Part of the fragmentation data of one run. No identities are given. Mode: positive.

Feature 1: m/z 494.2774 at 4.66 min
70.069 100
86.101 46
129.110 21
167.091 16
183.159 27
185.102 17
211.156 39
215.152 17
217.146 17
226.168 19
233.110 18
365.239 36
365.739 16
437.761 32

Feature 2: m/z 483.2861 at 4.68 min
70.069 33
86.101 10
183.157 13
211.153 15
215.148 100
216.152 11
308.211 7
316.201 9
391.252 4
409.263 4
424.766 4
474.303 15
474.803 10

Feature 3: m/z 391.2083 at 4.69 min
70.069 39
86.064 40
88.080 27
97.106 24
105.107 15
114.060 21
125.102 20
130.071 20
131.087 38
132.088 14
159.099 100
320.174 32
382.220 51
382.721 23

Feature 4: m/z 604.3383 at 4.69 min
70.068 24
86.101 11
101.076 5
183.158 8
211.154 7
215.148 100
216.152 12
229.165 19
243.120 10
308.210 6
316.201 12
356.209 11
595.357 7
595.860 5

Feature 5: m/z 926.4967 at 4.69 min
70.069 42
169.141 82
197.137 100
244.140 40
245.126 75
341.197 53
342.197 62
355.177 30
441.272 29
455.287 64
554.359 28
583.351 91
682.424 43
827.467 31

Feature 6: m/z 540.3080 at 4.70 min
70.068 30
86.099 19
141.107 7
155.123 10
183.119 8
200.146 50
211.151 8
215.146 100
216.148 10
228.142 28
308.207 8
316.197 10
409.254 7
426.758 7

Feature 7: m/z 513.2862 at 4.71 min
70.068 45
72.084 14
120.085 21
171.155 20
199.150 19
217.140 15
229.162 10
245.122 100
246.126 13
284.149 14
342.193 15
344.194 15
414.233 17
455.280 10

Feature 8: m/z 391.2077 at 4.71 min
70.068 42
86.063 33
88.079 23
97.104 23
105.106 19
114.059 19
125.100 19
130.069 18
131.086 36
132.086 12
159.097 100
320.168 29
382.215 56
382.717 20

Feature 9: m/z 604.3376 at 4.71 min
70.068 20
86.099 9
101.074 7
183.155 8
211.151 6
215.146 100
216.149 11
229.162 16
243.117 13
316.196 10
356.205 12
545.311 6
595.350 8
595.852 6

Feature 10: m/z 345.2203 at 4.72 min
70.067 70
86.100 13
110.075 100
111.078 6
116.074 8
178.139 22
183.155 5
223.162 41
229.162 59
230.165 7
251.159 35

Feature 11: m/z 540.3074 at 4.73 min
70.067 26
86.098 19
141.105 6
155.121 9
183.116 7
183.153 6
200.143 55
211.148 7
215.143 100
216.146 12
228.138 29
308.204 7
316.193 10
426.753 6

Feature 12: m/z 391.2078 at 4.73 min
70.067 36
86.062 37
88.078 25
97.104 25
105.105 16
114.057 18
125.098 18
130.068 20
131.084 37
132.083 14
159.095 100
320.165 33
382.211 56
382.711 26

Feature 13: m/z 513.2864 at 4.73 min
70.067 42
72.082 13
120.083 17
171.152 19
199.148 17
217.138 14
227.107 9
229.159 13
245.118 100
246.122 12
284.146 20
342.188 13
344.188 14
414.226 18

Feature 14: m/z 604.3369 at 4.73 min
70.067 20
86.098 8
101.073 6
183.153 5
211.150 6
215.143 100
216.146 10
229.159 19
243.113 12
308.204 6
316.193 11
356.200 12
595.344 8
595.845 5

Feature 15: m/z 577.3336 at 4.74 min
70.067 100
72.082 29
147.116 18
169.137 24
171.153 30
197.133 19
199.147 21
217.138 42
245.133 38
373.215 17
472.288 20
478.275 88
478.777 57
479.279 23

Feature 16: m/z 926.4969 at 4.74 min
70.067 33
169.137 78
197.132 100
244.134 31
245.122 83
294.187 30
341.189 43
342.188 49
455.275 66
486.281 30
554.346 34
583.336 94
682.407 51
827.446 35

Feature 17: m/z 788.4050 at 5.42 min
70.066 8
120.082 8
195.113 5
217.134 6
226.120 8
229.155 5
245.130 9
266.125 12
323.173 7
331.164 14
428.217 55
429.222 14
476.264 7
788.407 100

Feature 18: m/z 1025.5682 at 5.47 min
245.115 10
342.183 15
455.267 23
456.271 6
472.294 8
486.273 8
555.333 8
583.327 61
584.330 19
682.396 14
781.466 14
827.436 55
828.439 24
1025.572 100

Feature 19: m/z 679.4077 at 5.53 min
70.066 8
116.071 4
213.124 100
214.127 13
679.408 5

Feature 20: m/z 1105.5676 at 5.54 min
233.129 10
243.109 8
261.124 23
357.152 11
359.206 5
376.187 24
390.178 7
470.237 10
489.271 10
504.221 9
600.279 8
617.305 15
618.304 7
1105.569 100

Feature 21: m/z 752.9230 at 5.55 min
70.066 17
215.139 100
216.144 10
226.119 16
263.139 13
296.197 20
316.187 11
340.163 20
360.192 58
453.246 14
653.362 52
654.363 18
751.369 10
752.922 52

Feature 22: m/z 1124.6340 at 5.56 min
341.182 10
342.181 10
344.182 11
454.230 4
455.266 9
472.241 5
583.325 26
584.329 8
781.459 15
782.464 6
926.497 35
927.500 19
928.504 5
1124.635 100

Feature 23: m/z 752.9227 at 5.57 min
70.066 17
197.129 16
215.139 100
226.119 13
263.139 16
296.197 29
316.186 12
340.162 20
360.192 75
361.195 13
653.361 47
654.363 16
751.371 14
752.920 49

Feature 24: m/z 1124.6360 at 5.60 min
341.182 8
342.181 9
344.181 10
454.229 4
455.265 10
472.240 5
583.324 26
584.326 8
781.458 13
782.463 5
926.495 33
927.499 17
928.501 5
1124.633 100

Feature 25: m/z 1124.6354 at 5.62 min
341.181 8
342.180 9
344.182 11
454.228 4
455.265 10
472.241 6
583.323 27
584.327 8
781.459 14
782.461 6
926.495 35
927.498 17
928.500 5
1124.633 100

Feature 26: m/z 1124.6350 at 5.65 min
341.182 9
342.181 10
344.182 12
454.230 4
455.265 12
472.240 6
583.324 28
584.327 9
781.460 14
782.463 6
926.497 36
927.500 20
928.504 4
1124.634 100

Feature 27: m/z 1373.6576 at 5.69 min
229.155 1
440.250 12
441.253 3
553.336 2
554.338 1
755.394 1
821.332 1
916.406 1
934.414 10
935.418 4
936.418 1
1025.571 1
1145.516 2
1373.658 100

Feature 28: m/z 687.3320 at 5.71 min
70.065 24
167.081 7
212.103 18
217.082 21
229.154 100
230.158 12
288.119 11
309.145 6
440.250 32
441.254 8
534.220 10
619.272 5
678.822 5
687.332 42

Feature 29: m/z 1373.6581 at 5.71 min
212.103 1
229.155 1
440.250 13
441.253 3
553.335 2
554.341 1
755.393 1
916.404 1
934.414 11
935.418 5
936.421 1
1145.509 1
1146.511 1
1373.658 100

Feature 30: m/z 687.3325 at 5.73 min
70.065 25
167.081 8
212.103 16
217.082 21
229.154 100
230.157 12
288.119 11
309.146 6
440.250 30
441.253 7
534.221 9
619.273 5
678.822 5
687.332 41

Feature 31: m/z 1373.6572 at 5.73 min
229.155 1
440.250 14
441.254 2
553.337 2
916.403 1
934.416 11
935.418 4
936.423 1
1145.514 1
1373.659 100

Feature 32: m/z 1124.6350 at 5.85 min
342.181 10
344.182 12
454.229 5
455.265 13
472.240 7
583.325 35
584.328 11
653.404 5
781.462 17
782.465 7
926.499 38
927.502 19
928.504 5
1124.635 100

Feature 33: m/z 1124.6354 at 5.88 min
342.182 10
344.182 11
454.230 4
455.266 12
472.242 7
583.326 35
584.328 12
653.404 4
781.462 17
782.465 7
926.499 40
927.502 19
928.504 5
1124.636 100

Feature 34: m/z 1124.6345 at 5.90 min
342.181 10
344.182 12
454.230 5
455.266 12
472.241 7
583.324 36
584.327 11
653.403 5
781.461 17
782.463 8
926.497 40
927.500 21
928.502 6
1124.633 100

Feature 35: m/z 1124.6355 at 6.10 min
342.181 13
344.182 15
455.265 17
472.240 9
583.324 57
584.327 18
653.403 7
682.395 6
781.462 25
782.466 11
926.499 47
927.501 25
928.504 6
1124.634 100

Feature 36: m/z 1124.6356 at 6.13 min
342.182 9
344.182 12
454.231 4
455.265 11
472.241 6
583.325 33
584.329 10
653.404 4
781.461 15
782.464 7
926.498 38
927.501 19
928.504 5
1124.635 100

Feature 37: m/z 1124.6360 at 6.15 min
342.181 9
344.183 11
455.266 11
472.241 5
472.292 4
583.326 29
584.329 9
653.406 4
781.462 14
782.464 6
926.499 35
927.502 17
928.503 4
1124.636 100

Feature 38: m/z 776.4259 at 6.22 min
70.066 11
229.155 6
230.114 15
244.130 7
245.114 100
246.116 12
296.198 9
331.161 9
455.264 6
583.327 10
626.352 6
725.419 32
726.422 12
776.425 36

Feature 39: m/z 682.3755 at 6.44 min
70.065 17
147.077 18
217.133 6
226.155 14
227.104 6
229.155 6
244.129 100
245.131 14
440.250 4
682.376 28

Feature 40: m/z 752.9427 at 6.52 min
70.065 16
195.113 5
211.144 5
215.140 12
229.155 10
230.114 6
244.129 5
263.139 29
264.144 6
326.208 15
360.192 100
361.195 21
750.441 9
752.940 20

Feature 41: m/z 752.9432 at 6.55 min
70.066 11
211.145 5
215.140 6
229.155 6
263.140 30
326.209 7
360.194 100
361.197 19
459.263 5
750.443 5
751.438 7
752.944 17

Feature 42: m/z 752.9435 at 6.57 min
70.066 7
211.145 4
215.140 4
229.155 4
263.140 28
326.208 4
360.193 100
361.197 21
752.944 20

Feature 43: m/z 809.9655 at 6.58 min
70.066 9
116.071 5
200.141 6
215.140 16
229.155 8
230.114 4
244.130 7
263.139 26
301.251 6
326.208 6
360.193 100
361.196 23
459.260 5
809.965 28

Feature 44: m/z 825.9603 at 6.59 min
70.066 9
227.104 33
230.114 25
296.198 14
331.162 19
344.183 100
345.186 16
395.265 11
455.266 10
583.326 21
626.354 10
725.420 55
726.424 24
825.959 90

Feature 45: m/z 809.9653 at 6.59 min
70.066 7
200.140 5
215.140 14
229.157 5
244.130 4
263.140 24
301.249 8
326.209 5
360.193 100
361.196 21
809.964 29

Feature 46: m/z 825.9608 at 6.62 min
70.066 11
199.108 12
227.102 36
230.114 30
296.198 17
331.161 18
344.182 100
345.184 19
395.266 9
583.324 24
626.353 12
725.419 60
726.422 23
825.958 89

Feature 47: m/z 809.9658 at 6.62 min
70.065 4
200.140 4
215.139 13
229.155 5
263.139 21
301.249 7
360.192 100
361.195 19
809.962 22

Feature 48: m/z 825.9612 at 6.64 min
199.107 12
227.102 36
229.118 11
230.113 29
296.197 21
331.161 20
344.181 100
345.185 18
395.264 10
583.324 20
626.349 10
725.417 48
726.419 17
825.956 74

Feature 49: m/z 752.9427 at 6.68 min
70.065 5
263.139 28
264.142 5
360.192 100
361.195 21
752.942 11

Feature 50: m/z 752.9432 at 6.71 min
70.065 5
263.139 28
264.142 4
360.192 100
361.195 22
752.941 11

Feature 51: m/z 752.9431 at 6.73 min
70.066 5
263.139 29
264.142 5
360.192 100
361.195 22
752.941 11

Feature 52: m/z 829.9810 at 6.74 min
70.065 8
147.077 8
227.102 10
229.155 8
244.129 100
245.131 18
344.181 15
345.184 8
440.251 7
826.962 19
827.461 25
827.967 7
828.456 10
829.979 32

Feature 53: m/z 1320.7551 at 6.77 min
296.198 3
395.266 2
455.266 2
492.319 3
583.323 3
849.527 3
926.498 16
927.502 8
977.579 6
978.582 3
1320.756 100

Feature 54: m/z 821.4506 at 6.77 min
200.139 35
229.155 28
230.115 37
263.139 31
337.224 39
344.183 31
360.193 100
365.220 26
457.210 32
707.392 32
707.890 30
793.428 36
818.491 24
818.993 29

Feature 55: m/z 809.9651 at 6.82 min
70.065 4
200.139 4
263.139 25
360.192 100
361.195 22
809.962 13

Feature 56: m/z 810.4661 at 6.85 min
70.066 4
263.139 25
264.142 4
360.192 100
361.195 20
810.463 14

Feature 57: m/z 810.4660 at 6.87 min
70.066 5
200.139 4
263.139 25
360.192 100
361.196 21
810.463 15

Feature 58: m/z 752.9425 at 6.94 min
70.065 6
263.139 30
264.142 5
360.191 100
361.194 23
752.940 12

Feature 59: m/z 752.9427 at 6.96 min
70.065 6
263.138 32
264.141 5
360.191 100
361.194 22
752.938 13

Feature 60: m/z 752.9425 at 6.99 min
70.065 5
263.138 26
264.141 4
360.190 100
361.193 20
752.936 15

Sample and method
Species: Burkholderia
Instrument: impact
Time: 24 h
Extract: solid-phase extraction
Medium: LB
Title: Burkholderia trimethoprim LB
